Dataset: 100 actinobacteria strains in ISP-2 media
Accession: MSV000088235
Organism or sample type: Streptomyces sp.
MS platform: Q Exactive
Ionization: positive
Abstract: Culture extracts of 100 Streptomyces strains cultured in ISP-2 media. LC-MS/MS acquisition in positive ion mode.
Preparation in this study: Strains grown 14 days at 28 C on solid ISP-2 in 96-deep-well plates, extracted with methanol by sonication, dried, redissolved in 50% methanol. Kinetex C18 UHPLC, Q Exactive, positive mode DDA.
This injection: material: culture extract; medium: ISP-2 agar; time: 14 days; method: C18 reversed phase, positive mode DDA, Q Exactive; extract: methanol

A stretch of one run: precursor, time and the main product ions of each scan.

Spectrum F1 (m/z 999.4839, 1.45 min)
strong (>30%): 772.358
medium (5-30%): 141.102 186.123 200.139 283.140 287.135 325.187 340.160 352.162 354.141 380.156 397.182 423.198 451.194 468.186 468.217 472.214 480.221 508.214 542.267 586.260 604.268 636.272 653.300 678.324 695.349 754.345 755.331 756.333 773.360 863.396 880.431 981.462
weak (<5%): 140.849 450.208 562.224

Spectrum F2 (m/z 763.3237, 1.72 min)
strong (>30%): 217.118 270.108 486.219
medium (5-30%): 250.118 271.112 278.113 332.145 367.161 375.166 487.223
weak (<5%): 136.076 155.081 198.124 199.107 213.087 218.121 233.091 314.134 389.167 424.218 433.171 468.208

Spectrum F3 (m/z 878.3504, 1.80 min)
strong (>30%): 217.118 230.077 270.108 486.219
medium (5-30%): 136.076 212.066 332.145 365.145 367.161 393.140 433.172 487.223 649.282
weak (<5%): 195.039 199.107 202.082 213.050 218.121 231.080 271.111 314.134 348.118 358.104 389.167 424.217 434.176 468.207 473.167 517.371 599.211 627.206 662.232

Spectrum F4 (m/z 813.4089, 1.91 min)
strong (>30%): 230.113 522.267 548.282 566.293
medium (5-30%): 199.108 238.118 256.129 313.151 331.161 370.172 398.240 408.224 426.234 453.208 465.245 483.256 504.257 530.272 538.298 549.286 556.309 567.296 584.303 795.399 813.410
weak (<5%): 171.112 181.097 273.155 329.181 368.192 380.229 455.261 469.240 521.272 663.346 796.396

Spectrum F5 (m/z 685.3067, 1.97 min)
strong (>30%): 640.251
medium (5-30%): 231.097 285.155 641.253 654.266
weak (<5%): 186.087 288.119 401.203 410.240 523.209 554.168 568.182 622.240 623.227 655.268

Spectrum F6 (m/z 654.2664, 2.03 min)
strong (>30%): 538.227 539.230 555.253 637.259 638.260
medium (5-30%): 166.086 255.043 355.119 356.122 379.150 423.139 425.155 438.151 440.167 455.154 471.177 472.181 521.198 537.223 554.252 555.169 556.171 556.256 592.237 593.238 607.261 608.266 609.265 611.281 619.249 620.231 621.234 625.270 625.314 639.243 654.267

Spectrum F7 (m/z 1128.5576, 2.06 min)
strong (>30%): 501.133 654.267 655.270 901.437
medium (5-30%): 200.139 356.156 408.189 409.183 413.175 427.193 428.190 457.239 466.203 501.241 537.223 560.209 594.264 612.275 640.249 652.270 654.319 656.271 676.249 677.251 684.591 684.868 695.309 707.697 718.762 776.139 794.380 812.390 883.424 901.358 902.435 1021.517

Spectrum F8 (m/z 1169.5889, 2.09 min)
strong (>30%): 283.140 451.193 653.300 942.463
medium (5-30%): 169.097 200.139 325.187 340.161 354.141 368.192 380.156 397.183 468.220 508.215 542.268 553.273 571.284 636.273 654.260 661.293 678.321 695.349 719.312 736.337 737.321 754.348 774.373 818.378 835.405 836.392 853.416 863.400 880.424 924.453 925.437 943.466

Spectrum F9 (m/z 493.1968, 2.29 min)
strong (>30%): 201.123 229.118 265.085
medium (5-30%): 150.058 171.076 183.113 202.127 219.080 247.075 344.145
weak (<5%): 120.081 133.032 188.071 199.071 205.064 217.082 229.063 230.048 263.139 266.088 298.144 326.134 388.153

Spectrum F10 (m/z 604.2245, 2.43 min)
strong (>30%): 275.098 343.129 604.225
medium (5-30%): 134.081 187.108 201.123 219.134 258.072 262.103 267.133 284.092 325.117 330.133 344.132 357.180 385.245 419.250 526.183 561.278
weak (<5%): 110.071 129.102 185.128 197.128 200.139 232.093 283.129 285.144 289.224 301.140 358.184 386.247 387.224 420.253 469.158 569.187 587.200

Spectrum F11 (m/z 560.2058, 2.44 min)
strong (>30%): 457.142 516.216
medium (5-30%): 127.032 175.119 201.123 243.134 245.113 458.145 501.133 517.219
weak (<5%): 116.070 136.076 166.086 173.092 313.107 361.244 385.126 399.167 401.239 473.137

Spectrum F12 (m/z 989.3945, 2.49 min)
strong (>30%): 360.151
medium (5-30%): 155.081 256.144 284.139 342.141 343.125 361.155 416.177 470.167 488.178 495.199 513.208 602.257 630.251 643.283
weak (<5%): 115.087 212.103 263.098 271.140 325.114 327.130 329.109 426.161 444.172 460.183 523.194 546.233 573.325 584.246 612.240
